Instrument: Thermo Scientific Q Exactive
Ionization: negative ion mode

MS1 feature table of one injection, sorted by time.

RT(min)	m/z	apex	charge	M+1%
1.03	260.017	2.1e5	-	-
1.04	224.040	6.0e5	-	-
1.05	223.044	1.7e5	-	-
1.07	146.063	1.7e5	-	-
1.19	210.932	1.9e5	-	-
1.20	302.018	2.4e5	-	-
1.22	198.954	4.2e5	-	-
1.61	194.940	1.3e5	-	-
1.63	254.961	1.2e5	-	-
1.64	100.986	4.1e5	-	-
1.65	159.009	1.3e5	-	-
1.67	236.953	1.8e5	-	-
1.67	300.968	1.5e5	-	-
1.68	276.931	3.7e5	-	-
1.68	336.898	2.4e5	-	-
1.68	258.921	2.3e5	-	-
1.69	232.979	1.6e5	-	-
1.69	272.883	1.5e5	-	-
1.69	181.009	4.9e5	1	5
1.69	196.994	3.7e5	-	-
1.69	114.936	3.4e5	-	-
1.69	144.975	2.9e5	-	-
1.69	154.947	2.7e5	-	-
1.69	119.976	2.1e5	-	-
1.69	195.906	2.0e5	1	11
1.69	162.960	1.5e5	-	-
1.69	204.970	1.3e5	-	-
1.70	118.005	9.1e5	-	-
1.70	166.016	1.9e5	-	-
1.70	165.020	1.8e5	-	-
1.70	235.953	4.9e5	-	-
1.70	101.981	2.4e5	-	-
1.70	143.991	2.3e5	-	-
1.70	72.993	2.2e5	-	-
1.70	105.960	1.8e5	-	-
1.70	141.020	1.7e5	-	-
1.70	123.989	1.3e5	-	-
1.71	144.045	4.3e5	1	8
1.79	130.087	1.9e5	-	-
1.79	234.098	1.7e5	-	-
1.79	122.025	1.6e5	-	-
1.79	162.077	3.3e5	-	-
1.80	146.046	1.7e5	-	-
1.82	135.051	8.1e5	-	-
1.82	135.045	3.4e5	-	-
1.82	148.062	3.3e5	-	-
1.82	92.975	3.6e5	-	-
1.83	120.038	2.5e5	-	-
1.83	107.036	2.0e5	-	-
1.84	94.972	1.4e5	-	-
1.86	498.930	2.6e5	-	-
1.87	273.127	2.6e5	2	30
1.88	489.277	3.2e5	-	-
1.89	100.946	3.7e5	-	-
1.89	148.952	1.9e5	-	-
1.90	259.111	1.8e5	-	-
1.90	259.064	3.3e5	-	-
1.92	474.286	3.4e5	-	-
1.92	671.107	2.6e5	1	25
1.92	315.109	1.5e5	2	30
1.92	321.044	1.5e5	-	-
1.92	201.004	1.3e5	-	-
1.92	280.117	1.2e5	2	24
1.93	217.976	1.9e5	-	-
1.93	243.069	1.8e5	-	-
1.94	239.997	2.4e5	-	-
1.94	265.148	4.1e5	1	16
1.95	607.094	4.6e5	-	-
1.95	305.049	3.4e5	1	17
1.95	543.082	3.7e5	1	20
1.95	295.111	3.3e5	2	28
1.95	290.083	1.5e5	-	-
1.95	497.185	1.2e5	-	-
1.97	281.124	2.2e5	-	-
1.98	105.920	2.0e5	-	-
1.98	281.059	4.8e5	2	30
1.98	311.168	4.3e5	1	18
1.98	479.069	3.3e5	1	21
1.98	325.184	3.3e5	-	-
1.98	187.007	3.0e5	-	-
1.98	339.199	1.3e5	-	-
1.99	250.145	7.5e5	1	15
1.99	212.002	1.7e5	-	-
2.00	493.085	1.4e5	-	-
2.00	297.153	2.0e5	1	17
2.00	309.127	1.3e5	2	36
2.01	315.136	1.7e5	-	-
2.01	249.149	1.2e5	-	-
2.02	296.064	3.3e5	2	31
2.02	357.101	1.2e5	-	-
2.02	283.110	2.3e5	-	-
2.03	182.009	1.7e5	-	-
2.03	316.134	1.3e5	-	-
2.03	132.057	1.5e5	-	-
2.04	314.975	8.9e5	1	11
2.04	353.200	5.6e5	1	20
2.04	183.004	2.6e5	-	-
2.04	316.117	1.9e5	-	-
2.04	583.407	1.4e5	1	34
2.04	229.958	1.4e5	-	-
